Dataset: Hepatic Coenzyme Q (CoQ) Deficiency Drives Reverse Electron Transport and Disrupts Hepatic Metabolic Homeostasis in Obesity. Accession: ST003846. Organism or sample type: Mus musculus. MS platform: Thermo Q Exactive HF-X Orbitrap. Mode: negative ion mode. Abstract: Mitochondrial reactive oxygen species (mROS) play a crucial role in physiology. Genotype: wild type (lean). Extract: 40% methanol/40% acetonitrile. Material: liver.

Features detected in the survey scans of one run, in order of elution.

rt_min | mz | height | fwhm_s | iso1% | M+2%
9.59 | 270.889 | 6.6e4 | 19 | - | -
9.59 | 217.989 | 5.1e4 | 8 | - | -
9.59 | 304.018 | 4.7e4 | 7 | - | -
9.59 | 187.906 | 3.5e4 | 21 | - | -
9.59 | 379.930 | 3.3e4 | 7 | - | -
9.59 | 141.921 | 3.3e4 | 24 | - | -
9.59 | 326.000 | 3.1e4 | 7 | - | -
9.59 | 357.948 | 2.4e4 | 7 | - | -
9.59 | 298.001 | 2.2e4 | 7 | - | -
9.59 | 118.952 | 1.9e4 | 28 | - | -
9.59 | 401.911 | 1.7e4 | 5 | - | -
9.59 | 319.983 | 1.4e4 | 7 | - | -
9.61 | 196.904 | 1.0e5 | 19 | 17 | -
9.61 | 144.916 | 9.0e4 | 19 | - | -
9.61 | 176.895 | 7.0e4 | 14 | - | -
9.61 | 341.974 | 3.8e4 | 9 | - | -
9.61 | 100.926 | 3.5e4 | 22 | - | -
9.61 | 615.037 | 2.7e4 | 8 | - | -
9.61 | 395.088 | 2.6e4 | 5 | - | -
9.61 | 303.935 | 1.9e4 | 8 | - | -
9.61 | 102.056 | 1.8e4 | 7 | - | -
9.61 | 97.931 | 1.7e4 | 17 | - | -
9.61 | 333.858 | 1.7e4 | 29 | - | -
9.61 | 224.916 | 1.6e4 | 28 | - | -
9.61 | 135.895 | 1.5e4 | 13 | - | -
9.61 | 243.997 | 1.5e4 | 7 | - | -
9.61 | 241.217 | 1.4e4 | 48 | - | -
9.63 | 274.879 | 1.6e5 | 19 | - | -
9.63 | 629.135 | 1.4e5 | 5 | 29 | -
9.63 | 260.976 | 1.1e5 | 29 | - | -
9.63 | 282.958 | 8.5e4 | 31 | - | -
9.63 | 190.036 | 7.5e4 | 7 | - | -
9.63 | 276.941 | 6.7e4 | 29 | - | -
9.63 | 314.930 | 6.2e4 | 19 | 16 | 18
9.63 | 136.892 | 3.8e4 | 15 | - | -
9.63 | 218.942 | 3.0e4 | 18 | - | -
9.63 | 128.035 | 2.8e4 | 8 | - | -
9.63 | 261.073 | 2.5e4 | 7 | - | -
9.63 | 304.940 | 2.2e4 | 29 | - | -
9.63 | 200.893 | 2.2e4 | 19 | - | -
9.63 | 126.905 | 2.2e4 | 43 | - | -
9.63 | 135.093 | 1.8e4 | 195 | - | -
9.63 | 278.932 | 1.8e4 | 31 | - | -
9.66 | 192.043 | 8.0e4 | 8 | - | -
9.66 | 194.856 | 3.2e4 | 16 | - | -
9.66 | 234.958 | 2.1e4 | 19 | - | -
9.68 | 177.903 | 3.7e4 | 32 | - | -
9.68 | 247.057 | 2.7e4 | 4 | - | -
9.68 | 193.911 | 1.9e4 | 21 | - | -
9.68 | 116.905 | 1.8e4 | 19 | - | -
9.70 | 82.030 | 1.1e5 | 107 | - | -
9.70 | 466.036 | 6.3e4 | 7 | - | -
9.70 | 482.009 | 5.9e4 | 7 | - | -
9.70 | 460.028 | 3.9e4 | 7 | - | -
9.70 | 503.991 | 3.9e4 | 7 | - | -
9.70 | 363.048 | 3.4e4 | 7 | - | -
9.70 | 460.019 | 3.2e4 | 7 | - | -
9.70 | 406.015 | 2.2e4 | 6 | - | -
9.70 | 146.908 | 2.2e4 | 46 | - | -
9.70 | 488.018 | 1.9e4 | 7 | - | -
9.70 | 256.880 | 1.4e4 | 36 | - | -
9.73 | 211.001 | 3.1e4 | 9 | - | -
9.73 | 154.975 | 2.0e4 | 7 | - | -
9.73 | 96.009 | 1.3e4 | 67 | - | -
9.75 | 103.957 | 1.1e5 | 87 | - | -
9.75 | 100.986 | 9.2e4 | 51 | - | -
9.75 | 200.955 | 5.4e4 | 31 | - | -
9.75 | 371.036 | 4.2e4 | 6 | - | -
9.75 | 408.992 | 3.2e4 | 6 | - | -
9.75 | 160.962 | 2.6e4 | 9 | - | -
9.75 | 242.965 | 2.5e4 | 7 | - | -
9.75 | 311.015 | 2.5e4 | 6 | - | -
9.75 | 387.010 | 2.4e4 | 6 | - | -
9.75 | 238.877 | 2.4e4 | 47 | - | -
9.75 | 205.035 | 2.3e4 | 17 | - | -
9.75 | 214.833 | 1.4e4 | 10 | - | -
9.77 | 204.971 | 1.3e5 | 21 | - | -
9.77 | 240.947 | 3.8e4 | 29 | - | -
9.77 | 358.944 | 3.2e4 | 18 | - | -
9.77 | 364.961 | 2.8e4 | 17 | - | -
9.77 | 261.038 | 2.7e4 | 7 | - | -
9.77 | 140.987 | 2.1e4 | 22 | - | -
9.77 | 178.843 | 1.5e4 | 19 | - | -
9.77 | 154.062 | 1.5e4 | 22 | - | -
9.77 | 140.925 | 1.5e4 | 28 | - | -
9.77 | 176.843 | 1.4e4 | 22 | - | -
9.77 | 417.322 | 1.4e4 | 69 | - | -
9.77 | 380.926 | 1.4e4 | 11 | - | -
9.80 | 341.026 | 2.3e4 | 13 | - | -
9.82 | 179.038 | 6.5e4 | 10 | - | -
9.82 | 255.881 | 6.5e4 | 29 | - | -
9.82 | 212.033 | 5.8e4 | 9 | - | -
9.82 | 141.048 | 1.8e4 | 14 | - | -
9.84 | 273.891 | 1.1e5 | 33 | - | -
9.84 | 294.942 | 2.6e4 | 48 | - | -
9.84 | 260.952 | 2.4e4 | 20 | - | -
9.84 | 274.891 | 1.9e4 | 31 | - | -
9.84 | 294.888 | 1.8e4 | 12 | - | -
9.84 | 157.872 | 1.5e4 | 32 | - | -
9.84 | 351.868 | 1.4e4 | 41 | - | -
